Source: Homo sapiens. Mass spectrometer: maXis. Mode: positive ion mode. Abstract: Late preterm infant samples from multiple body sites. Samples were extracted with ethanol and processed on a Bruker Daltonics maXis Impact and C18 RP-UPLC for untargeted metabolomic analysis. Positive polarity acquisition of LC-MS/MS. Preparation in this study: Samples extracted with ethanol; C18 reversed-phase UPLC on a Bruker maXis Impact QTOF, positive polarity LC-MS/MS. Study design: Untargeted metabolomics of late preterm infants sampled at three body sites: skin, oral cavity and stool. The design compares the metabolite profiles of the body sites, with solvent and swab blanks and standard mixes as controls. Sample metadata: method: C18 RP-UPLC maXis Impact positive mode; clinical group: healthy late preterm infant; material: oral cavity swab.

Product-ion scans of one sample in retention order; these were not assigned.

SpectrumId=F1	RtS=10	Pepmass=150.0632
m/z  rel. int.
77.039  19
95.050  11
105.035  100
106.037  10
150.063  5
END

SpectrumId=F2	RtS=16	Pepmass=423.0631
m/z  rel. int.
80.949  3
185.042  3
203.053  10
365.105  100
366.109  12
367.111  3
END

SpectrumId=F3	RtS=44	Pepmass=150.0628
m/z  rel. int.
77.040  11
93.071  4
95.050  26
95.086  4
96.054  4
105.036  100
106.040  12
END

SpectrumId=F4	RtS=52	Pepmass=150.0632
m/z  rel. int.
77.040  15
95.050  37
105.036  100
106.043  7
134.061  5
END

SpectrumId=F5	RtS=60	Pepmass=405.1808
m/z  rel. int.
143.106  6
181.054  8
197.016  6
199.063  34
205.042  4
217.075  100
218.083  6
227.058  7
233.078  8
235.086  30
245.042  6
245.069  57
251.082  5
263.079  24
264.081  6
277.103  4
315.111  7
341.164  4
END

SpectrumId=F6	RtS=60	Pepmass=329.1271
m/z  rel. int.
105.034  38
114.093  6
149.059  100
161.050  10
169.019  12
179.057  8
186.019  6
187.030  25
188.033  17
199.064  13
204.033  6
205.039  33
217.075  38
219.053  6
223.047  12
232.028  8
235.087  10
299.106  26
END

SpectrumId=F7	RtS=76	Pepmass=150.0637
m/z  rel. int.
77.041  20
95.050  35
96.057  5
105.035  100
106.037  6
110.977  5
END

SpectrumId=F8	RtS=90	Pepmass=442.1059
m/z  rel. int.
123.043  4
139.039  13
215.018  4
233.079  100
234.081  14
243.054  5
257.067  6
285.062  4
291.084  5
END

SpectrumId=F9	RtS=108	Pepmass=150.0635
m/z  rel. int.
77.040  28
95.049  23
96.056  5
105.035  100
106.039  9
END

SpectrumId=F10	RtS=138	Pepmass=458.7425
m/z  rel. int.
86.099  18
149.062  8
199.076  6
201.124  6
215.003  5
226.085  8
229.118  10
233.079  12
241.141  12
243.151  5
251.126  100
252.127  9
261.110  33
300.155  6
END

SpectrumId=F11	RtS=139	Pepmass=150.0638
m/z  rel. int.
77.040  15
89.042  5
95.049  21
105.035  100
150.063  9
END

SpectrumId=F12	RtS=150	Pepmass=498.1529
m/z  rel. int.
115.040  4
133.051  4
153.056  18
154.063  7
167.071  5
170.057  6
185.082  100
186.085  9
194.058  7
197.081  8
209.083  8
227.093  8
251.125  6
259.068  6
263.092  3
268.070  4
281.104  4
317.085  3
END

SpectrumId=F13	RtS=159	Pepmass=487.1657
m/z  rel. int.
209.080  46
210.084  5
226.025  3
241.143  2
243.056  3
261.066  4
299.148  3
301.075  100
302.076  19
303.075  5
END

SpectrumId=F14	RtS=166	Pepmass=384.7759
m/z  rel. int.
84.083  11
102.093  100
103.097  10
123.079  5
123.116  15
145.046  10
153.090  6
155.082  7
184.174  7
202.109  68
234.180  6
284.186  8
302.198  6
305.105  6
324.217  6
383.167  10
383.208  13
384.777  8
END

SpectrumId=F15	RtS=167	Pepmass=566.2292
m/z  rel. int.
181.051  20
193.050  4
281.126  5
283.152  20
284.158  4
303.087  100
304.088  17
305.099  8
309.136  9
317.105  6
318.098  4
323.152  7
325.093  5
325.165  4
337.111  13
338.115  4
365.136  4
564.182  4
END

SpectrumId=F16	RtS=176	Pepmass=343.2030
m/z  rel. int.
81.071  10
84.083  7
102.093  10
105.035  33
123.119  25
137.061  6
143.097  5
145.051  54
146.055  5
163.077  33
181.050  16
202.110  100
203.114  6
243.148  6
305.193  6
324.216  5
341.166  5
341.205  14
END

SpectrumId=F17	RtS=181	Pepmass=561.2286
m/z  rel. int.
213.046  10
231.057  47
232.059  4
249.068  93
250.069  7
251.072  2
267.079  3
296.127  2
337.109  2
387.137  100
388.140  16
389.147  5
405.149  5
END

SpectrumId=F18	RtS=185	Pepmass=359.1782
m/z  rel. int.
105.035  6
163.078  6
181.055  5
199.067  26
200.069  3
215.062  3
217.077  72
218.081  7
233.074  6
235.088  100
236.092  8
253.099  3
END

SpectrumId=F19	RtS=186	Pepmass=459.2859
m/z  rel. int.
87.045  7
89.062  100
90.063  5
107.072  4
131.074  3
133.088  95
134.091  6
177.115  24
221.144  3
233.079  2
246.136  3
459.284  3
END

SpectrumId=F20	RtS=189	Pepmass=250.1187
m/z  rel. int.
115.057  35
128.064  71
129.072  100
131.088  47
141.072  66
142.080  41
144.059  59
145.066  33
146.074  33
157.067  72
159.083  95
161.063  35
170.074  67
171.081  36
173.062  44
187.078  69
203.072  64
204.080  66
END

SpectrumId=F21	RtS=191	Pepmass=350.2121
m/z  rel. int.
81.072  7
84.083  9
99.045  11
102.092  9
115.041  7
123.119  27
143.097  100
145.052  34
156.104  11
159.068  25
184.134  7
202.110  61
203.114  9
216.125  37
228.127  9
245.153  14
250.159  10
324.220  8
END

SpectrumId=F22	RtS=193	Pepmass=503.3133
m/z  rel. int.
87.046  6
89.062  100
90.065  7
107.071  2
131.071  3
133.088  97
134.090  7
175.099  2
177.115  25
178.119  5
221.143  2
261.112  4
265.110  3
265.146  4
267.160  3
291.124  3
END

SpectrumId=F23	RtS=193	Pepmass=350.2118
m/z  rel. int.
81.072  14
99.047  12
102.093  8
115.041  9
123.118  25
143.095  6
145.051  60
151.042  17
159.068  14
179.075  6
202.111  100
203.114  13
207.066  8
216.125  16
228.124  7
243.151  6
324.224  7
348.209  6
END

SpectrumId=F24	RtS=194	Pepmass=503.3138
m/z  rel. int.
87.046  8
89.062  83
133.088  100
177.115  19
235.149  8
251.130  10
258.118  8
261.113  21
263.130  9
265.107  26
265.146  26
267.161  13
269.166  9
275.090  10
290.166  10
291.124  11
293.139  15
295.160  12
END

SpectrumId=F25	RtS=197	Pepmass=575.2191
m/z  rel. int.
147.080  6
167.072  2
181.052  3
199.183  7
201.127  2
227.179  8
233.079  2
248.128  10
249.116  15
250.120  6
261.114  4
307.156  4
313.168  2
337.112  6
365.144  4
427.297  2
495.161  5
575.219  100
END

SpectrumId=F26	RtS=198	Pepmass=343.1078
m/z  rel. int.
81.072  2
84.083  2
85.030  2
97.030  3
105.034  6
123.048  3
123.119  4
130.124  19
133.034  2
140.049  10
153.058  7
155.073  5
163.077  6
171.069  4
181.052  100
182.055  10
341.202  4
END

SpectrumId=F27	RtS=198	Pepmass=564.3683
m/z  rel. int.
87.046  4
89.062  54
90.065  2
131.073  4
133.088  100
134.092  7
175.099  4
177.115  42
178.119  4
221.142  9
265.169  3
309.195  2
547.342  21
548.345  6
564.369  5
END

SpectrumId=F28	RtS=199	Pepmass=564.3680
m/z  rel. int.
87.046  6
89.062  68
90.065  4
131.073  5
133.088  100
134.092  8
175.099  4
177.115  37
178.120  3
221.142  7
249.115  5
265.169  3
301.101  2
307.156  4
319.111  4
547.341  16
548.346  6
564.369  4
END

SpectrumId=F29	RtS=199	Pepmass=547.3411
m/z  rel. int.
87.045  9
89.062  89
90.065  4
131.071  4
133.088  100
134.092  5
167.070  4
177.115  32
245.076  4
249.115  6
265.147  4
267.161  10
283.154  7
285.136  18
307.156  21
319.111  8
337.109  17
338.111  5
END

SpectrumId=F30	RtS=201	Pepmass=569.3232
m/z  rel. int.
167.076  2
181.055  2
219.103  1
249.115  6
267.160  20
268.163  6
283.127  2
299.115  1
301.136  7
319.150  1
321.134  1
323.152  10
324.153  2
325.167  3
329.133  7
345.126  1
567.376  2
569.324  100
END
